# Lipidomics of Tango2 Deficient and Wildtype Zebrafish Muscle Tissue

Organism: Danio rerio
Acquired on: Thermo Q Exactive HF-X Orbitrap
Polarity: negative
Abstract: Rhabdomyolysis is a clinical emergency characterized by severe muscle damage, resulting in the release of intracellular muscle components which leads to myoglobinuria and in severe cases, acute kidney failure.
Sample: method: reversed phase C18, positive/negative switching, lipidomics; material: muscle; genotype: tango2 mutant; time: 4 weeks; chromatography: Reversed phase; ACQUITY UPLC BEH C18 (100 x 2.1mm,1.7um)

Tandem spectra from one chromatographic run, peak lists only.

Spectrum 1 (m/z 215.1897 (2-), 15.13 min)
60.5848 5
116.9951 5
122.8933 4
125.8725 100
126.8804 7
128.9952 9
153.1282 6
157.8629 24
159.0422 8
166.9926 24
167.0089 5
170.8699 4
171.1028 4
182.8592 36
194.9877 31
195.0072 6
219.1037 6
219.1296 8

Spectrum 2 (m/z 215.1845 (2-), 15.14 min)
54.7378 4
60.5834 4
60.5866 4
116.9953 8
125.8725 100
126.8807 8
127.8695 4
128.9955 12
153.1278 7
157.8627 32
159.0429 9
166.9923 24
170.8716 5
182.8597 45
194.9877 44
195.0068 7
197.1175 7
219.1037 10

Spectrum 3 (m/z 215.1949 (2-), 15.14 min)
60.5828 4
61.9874 4
99.9247 3
116.9948 6
125.8725 100
126.8802 5
128.9953 9
153.1283 6
157.8625 29
159.0423 10
166.9924 18
167.0096 6
171.1036 4
182.8599 35
194.9881 33
195.0076 8
197.1179 7
219.1112 10

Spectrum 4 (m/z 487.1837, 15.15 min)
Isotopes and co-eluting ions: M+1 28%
73.0398 73
85.0400 9
173.0585 10
259.1070 100
275.8794 2
298.0509 3
313.1175 3
422.2813 3
426.1832 3
426.9890 2
466.9952 5
487.1844 58

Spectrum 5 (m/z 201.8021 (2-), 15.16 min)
159.8933 24
164.8357 100
166.8328 32
201.8020 82
219.8459 2

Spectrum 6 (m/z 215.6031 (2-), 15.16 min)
60.9401 4
61.9873 3
125.8725 100
126.8800 8
128.9950 6
153.1284 2
157.8625 27
159.0423 2
166.9919 9
170.8710 4
171.1024 3
182.8598 9
194.9870 16
195.0062 4
197.1182 3

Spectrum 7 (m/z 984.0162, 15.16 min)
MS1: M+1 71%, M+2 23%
196.1498 22
200.1840 19
219.0979 90
277.1154 23
344.8424 22
599.7466 25
984.0078 100

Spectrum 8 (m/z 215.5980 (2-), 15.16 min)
60.5840 3
116.9951 3
122.8927 2
125.8725 100
126.8802 7
127.8694 3
128.9951 4
153.1279 5
157.8628 26
159.0427 2
166.9925 7
170.8709 4
182.8595 9
194.9872 14
195.0062 4
197.1186 3
219.0831 6

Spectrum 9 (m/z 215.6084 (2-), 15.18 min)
60.9382 4
61.9874 2
96.5564 2
116.9949 3
122.8935 4
125.8725 100
126.8806 6
127.8697 4
128.9950 5
153.1284 4
157.8626 30
159.0417 5
166.9920 10
170.8716 3
182.8598 10
194.9875 16
195.0056 3
197.1182 3

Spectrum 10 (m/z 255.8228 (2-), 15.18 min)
112.9848 2
219.8456 100

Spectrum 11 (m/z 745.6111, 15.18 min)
59.8952 25
75.0144 25
119.8925 27
140.8403 23
218.1141 41
218.1397 100
399.8183 31
400.2285 34
406.0704 25
410.2066 26
411.8627 29
413.7363 29

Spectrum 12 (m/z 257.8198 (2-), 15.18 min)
218.1193 3
219.8456 44
221.8425 100
257.8193 3

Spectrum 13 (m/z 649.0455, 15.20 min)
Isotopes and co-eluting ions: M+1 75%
60.9401 3
127.8607 1
165.0344 1
213.0150 3
245.1488 1
327.0044 1
347.0118 2
367.0167 2
387.0273 1
403.7093 1
435.0234 21
580.0511 1
629.0422 2
649.0462 100

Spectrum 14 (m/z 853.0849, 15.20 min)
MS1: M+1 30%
60.9394 75
60.9425 31
153.8238 31
465.9897 36
477.3213 32
701.2746 63
701.3968 44
823.3328 32
853.0851 100

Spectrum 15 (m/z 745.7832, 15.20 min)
54.7470 11
55.4414 10
60.8669 25
60.8699 12
74.7986 12
107.9326 11
109.1872 11
215.2767 100
215.3031 65
745.7839 81

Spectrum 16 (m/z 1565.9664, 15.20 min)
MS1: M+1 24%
112.6936 46
128.8290 46
184.3384 59
208.9828 48
487.6462 58
549.0511 52
710.7069 100
765.0392 51
784.5522 48
830.5165 48
1405.9552 65

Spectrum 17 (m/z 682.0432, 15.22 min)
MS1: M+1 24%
57.9327 3
60.9413 11
92.9946 6
143.0107 20
213.0143 35
229.0094 6
239.0116 7
275.1811 3
301.7087 9
420.0086 4
453.0342 100
650.0547 12
682.0448 49

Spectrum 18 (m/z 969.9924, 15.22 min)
215.9826 100
297.7872 8
301.7052 18
377.2895 8
439.7820 9
969.9961 40

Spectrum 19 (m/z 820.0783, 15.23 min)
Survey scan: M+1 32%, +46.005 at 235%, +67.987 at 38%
126.8474 14
342.0386 17
513.1330 15
592.3282 18
820.0791 100

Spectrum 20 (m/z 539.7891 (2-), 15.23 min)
60.8530 32
102.9481 32
118.9429 17
146.9380 74
162.9333 24
174.8787 34
175.9418 14
187.9416 25
190.9281 42
215.3155 40
215.3421 100
218.8690 19
235.9280 15
236.8791 31
280.8690 43
352.8517 13
500.0049 13
520.0239 20

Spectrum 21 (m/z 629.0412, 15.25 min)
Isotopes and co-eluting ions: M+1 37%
85.9040 1
118.0853 1
219.1001 3
219.1243 4
225.1492 1
230.0561 1
402.3904 1
500.9983 2
609.0297 3
616.7783 2
629.0397 100

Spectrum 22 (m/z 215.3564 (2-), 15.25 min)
60.9400 5
116.9951 6
122.8935 5
125.8725 100
126.8801 8
127.8694 4
128.9952 8
153.1276 5
157.8623 26
159.0422 8
164.9958 5
166.9921 19
182.8594 38
194.9875 33
195.0074 6
197.1181 5
219.0818 4
219.1168 6

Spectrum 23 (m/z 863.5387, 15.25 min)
118.9107 21
213.0139 70
219.1105 100
267.2971 19
301.6999 20
301.8121 22
360.8942 21
398.8151 22
435.0287 27
460.1432 25

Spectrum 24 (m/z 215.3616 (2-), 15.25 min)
60.5844 5
115.9201 3
116.9945 4
125.8725 100
126.8807 3
128.9957 7
153.1282 5
157.8627 26
159.0426 7
164.9956 3
166.9923 17
170.8699 4
182.8595 35
194.4766 3
194.9879 29
195.0074 6
197.1186 5
219.1053 11

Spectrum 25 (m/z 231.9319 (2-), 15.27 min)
84.9378 22
99.9249 90
100.9327 35
113.9407 9
115.9199 59
116.9277 46
127.8694 24
129.9357 30
142.9437 27
143.9515 46
144.9231 21
147.9461 13
157.9307 14
175.9414 100
186.9341 45
187.9416 65
215.7758 21
218.9243 14

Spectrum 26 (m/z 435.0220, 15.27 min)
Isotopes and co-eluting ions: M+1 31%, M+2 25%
60.9422 1
140.0682 1
215.8963 1
215.9219 2
215.9578 3
215.9875 1
324.3503 1
327.0052 2
347.0112 2
354.9876 1
374.9887 1
379.2243 1
395.0062 1
415.0204 3
435.0235 100

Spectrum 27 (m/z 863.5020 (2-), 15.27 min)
60.9344 37
60.9376 100
73.9185 30
104.4125 35
213.0145 97
396.9402 34
435.0229 51
528.9717 34
654.7087 40
702.1368 43

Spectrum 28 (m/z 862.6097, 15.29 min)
60.9403 83
213.0149 100
635.1937 27

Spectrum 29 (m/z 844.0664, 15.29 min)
85.0150 21
113.0042 21
219.0149 100
292.8472 21
490.2849 23
536.1890 20
844.0658 21

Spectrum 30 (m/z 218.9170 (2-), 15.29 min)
60.9408 16
61.9873 13
132.9898 18
154.9924 16
158.8926 13
159.8937 12
160.8417 100
170.9883 28
174.9895 74
175.0370 17
178.9930 41
179.0090 10
184.8756 15
190.9920 25
198.9807 42
199.0000 48
201.8349 23
201.8793 10

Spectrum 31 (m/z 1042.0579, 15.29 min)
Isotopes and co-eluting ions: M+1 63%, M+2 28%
73.0806 24
76.0186 21
83.8701 20
142.0141 22
186.1447 23
218.9315 100
1024.0507 27
1042.0549 87

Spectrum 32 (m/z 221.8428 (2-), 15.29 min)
99.9248 1
115.9196 1
118.8989 2
121.0285 2
147.9023 1
154.9919 1
161.8940 1
162.8387 20
176.8367 7
176.9044 1
177.0354 1
177.9126 1
186.8732 1
203.8319 2
203.8760 1
204.8839 2
218.9188 2
221.8426 100

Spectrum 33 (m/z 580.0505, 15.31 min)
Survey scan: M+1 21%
218.9845 1
219.0093 2
367.0362 9
384.0138 1
471.0260 1
491.0487 1
559.0374 2
560.0454 2
580.0504 100

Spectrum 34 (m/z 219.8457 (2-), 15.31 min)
60.5846 1
129.8666 2
143.8985 1
158.8850 1
159.8931 1
160.8416 12
166.8665 1
184.8765 1
187.8882 1
201.8349 3
201.8798 1
202.8869 1
219.8456 100

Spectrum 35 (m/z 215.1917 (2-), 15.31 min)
60.5839 7
116.9948 6
125.8725 100
126.8811 8
128.9952 12
153.1275 8
157.8624 26
159.0418 7
164.9964 4
166.9921 22
167.0086 5
175.0006 4
182.8592 47
186.9978 5
194.9873 42
195.0070 11
197.1184 8
219.1125 15

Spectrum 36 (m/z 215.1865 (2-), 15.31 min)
60.9372 4
116.9950 5
125.8725 100
126.8803 6
128.9949 10
149.0010 4
153.1275 8
157.8627 24
159.0422 7
166.9921 24
167.0074 4
170.8705 4
175.0012 4
182.8594 39
194.9872 40
195.0067 11
219.1165 7
232.6541 4

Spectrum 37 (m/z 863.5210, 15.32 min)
60.9346 47
60.9377 66
82.9710 32
120.8688 39
213.0149 100
568.4077 35
616.6165 36
702.2870 71
753.4659 35

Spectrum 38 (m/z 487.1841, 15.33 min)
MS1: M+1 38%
73.0397 73
85.0399 11
91.1248 3
97.0142 3
97.1014 2
99.0941 3
155.1310 2
173.0582 9
259.1069 100
301.1180 4
314.9433 3
322.9943 3
427.0024 3
446.9968 3
487.1841 62

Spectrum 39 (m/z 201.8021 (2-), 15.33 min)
141.8675 2
159.8934 23
164.8357 100
166.8328 32
201.8020 83
219.8456 2

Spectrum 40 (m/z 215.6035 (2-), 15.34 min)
60.6435 3
116.9951 3
122.8937 2
125.8725 100
126.8803 8
127.8695 2
128.9954 3
153.1275 3
157.8627 27
159.0424 5
166.9934 11
167.0081 3
170.8707 4
182.8596 10
194.9875 15
195.0073 5
217.5175 13
234.8778 2

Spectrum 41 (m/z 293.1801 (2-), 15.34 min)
56.8327 1
60.9403 3
92.9947 2
96.9592 53
103.9194 1
155.9768 1
162.8391 1
178.9931 1
233.0054 1
244.9823 2
250.9429 2
252.9877 6
264.9910 1
266.0793 1
272.9988 6
293.1798 100

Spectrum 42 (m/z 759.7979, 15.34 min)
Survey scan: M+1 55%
60.9360 33
68.9856 12
119.8688 12
120.8523 12
125.8968 15
154.1889 15
164.1764 12
392.2108 14
514.5714 13
701.3903 18
759.7986 100

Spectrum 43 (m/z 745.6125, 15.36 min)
74.0878 43
154.8555 37
219.0939 100
219.1183 75
281.2506 58
355.0260 38
390.4344 38
448.9057 40
643.5587 43

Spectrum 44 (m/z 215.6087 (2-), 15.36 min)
60.5891 4
61.9872 3
72.5515 3
122.8934 3
125.8725 100
126.8809 8
127.8697 4
128.9957 5
153.1290 3
157.8625 28
159.0426 3
166.9922 10
170.8692 3
182.8595 12
194.9878 14
195.9914 4
197.1182 6
219.0016 8

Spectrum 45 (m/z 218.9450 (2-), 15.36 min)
60.6148 12
61.9874 11
132.9894 15
143.8994 10
152.9959 10
157.8860 12
158.8928 20
159.8925 13
160.8416 100
170.9868 31
174.9897 84
175.0371 19
178.9938 36
190.9926 23
198.9822 48
198.9991 42
199.0186 11
201.8352 21

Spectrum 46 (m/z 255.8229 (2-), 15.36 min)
112.9849 3
215.3795 5
219.8455 100

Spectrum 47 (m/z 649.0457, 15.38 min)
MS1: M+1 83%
60.9387 2
60.9418 2
213.0147 2
347.0114 2
367.0179 2
387.0224 2
435.0229 19
467.4162 1
580.0475 2
629.0389 3
649.0461 100

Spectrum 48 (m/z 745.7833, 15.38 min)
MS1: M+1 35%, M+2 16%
60.9412 11
79.9723 7
290.1614 7
303.9431 7
669.6637 7
702.5833 13
745.7816 100

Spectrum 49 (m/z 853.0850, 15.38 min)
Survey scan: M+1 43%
60.9398 32
60.9427 25
118.0540 22
196.8780 21
213.0164 23
286.8332 23
301.7101 39
703.8467 51
783.5032 24
824.1520 28
853.0850 100

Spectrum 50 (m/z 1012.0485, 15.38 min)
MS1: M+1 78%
75.1007 15
240.2012 14
456.7258 15
709.5568 31
709.6774 19
1012.0443 100

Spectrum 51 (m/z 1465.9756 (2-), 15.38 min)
148.0607 35
152.9962 44
157.2418 33
182.5457 37
213.5049 35
301.6488 48
632.0045 38
709.6251 100
1483.9705 49

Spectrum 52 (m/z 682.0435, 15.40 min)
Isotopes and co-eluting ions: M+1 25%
66.0463 3
76.0670 3
92.9945 5
143.0107 18
213.0142 34
215.9959 27
229.0098 7
239.0123 4
289.7220 3
309.0833 4
403.0402 4
434.0251 3
453.0341 100
650.0525 8
682.0439 49

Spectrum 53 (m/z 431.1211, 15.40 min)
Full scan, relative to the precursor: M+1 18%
57.0083 4
60.9407 7
143.0495 5
160.8427 3
171.0556 6
173.0581 37
175.0443 3
187.0981 4
199.0375 60
231.0100 5
231.0754 100
350.9894 3
352.1005 3
370.9953 3
390.9900 13
410.9995 10
412.0156 3
431.1164 12

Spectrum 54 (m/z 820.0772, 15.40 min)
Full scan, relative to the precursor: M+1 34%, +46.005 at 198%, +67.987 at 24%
200.0890 12
238.1043 11
344.3878 11
366.2133 12
820.0792 100

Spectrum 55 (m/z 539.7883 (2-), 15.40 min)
60.6193 18
99.9256 24
102.9480 48
118.9427 26
131.3668 16
146.9384 88
162.9328 21
174.8775 39
175.9429 18
187.9418 40
190.9277 36
218.1343 100
218.8692 43
236.8799 50
261.9120 17
280.8708 44
516.4086 17
520.0217 20

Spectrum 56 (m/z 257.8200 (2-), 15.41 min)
218.1239 3
219.8456 46
221.8425 100
257.8184 3

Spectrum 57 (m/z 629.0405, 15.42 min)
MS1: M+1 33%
57.9114 1
59.0395 1
60.9393 1
60.9421 3
84.0153 1
92.0680 1
180.7974 2
215.0193 3
215.0494 13
215.0844 3
215.1121 2
414.9863 1
481.0111 2
609.0311 2
629.0399 100

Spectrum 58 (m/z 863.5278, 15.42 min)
213.0149 99
219.1143 100
435.0208 53

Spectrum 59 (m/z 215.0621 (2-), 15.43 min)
116.9948 4
125.8725 100
126.8802 7
128.9950 8
153.1280 4
157.8625 29
159.0423 7
166.9925 20
170.8702 3
170.9459 4
171.1027 5
175.0016 5
182.8590 39
186.9995 4
194.9874 35
195.0067 9
197.1185 7
219.1273 13

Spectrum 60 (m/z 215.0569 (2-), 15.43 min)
60.8507 9
61.9876 5
66.0541 6
116.9950 8
125.8725 100
126.8805 6
128.9953 16
153.1278 9
157.8625 28
159.0421 7
164.9956 4
166.9922 28
170.9456 5
182.8601 60
194.9874 57
195.0069 11
195.0258 5
197.1179 10
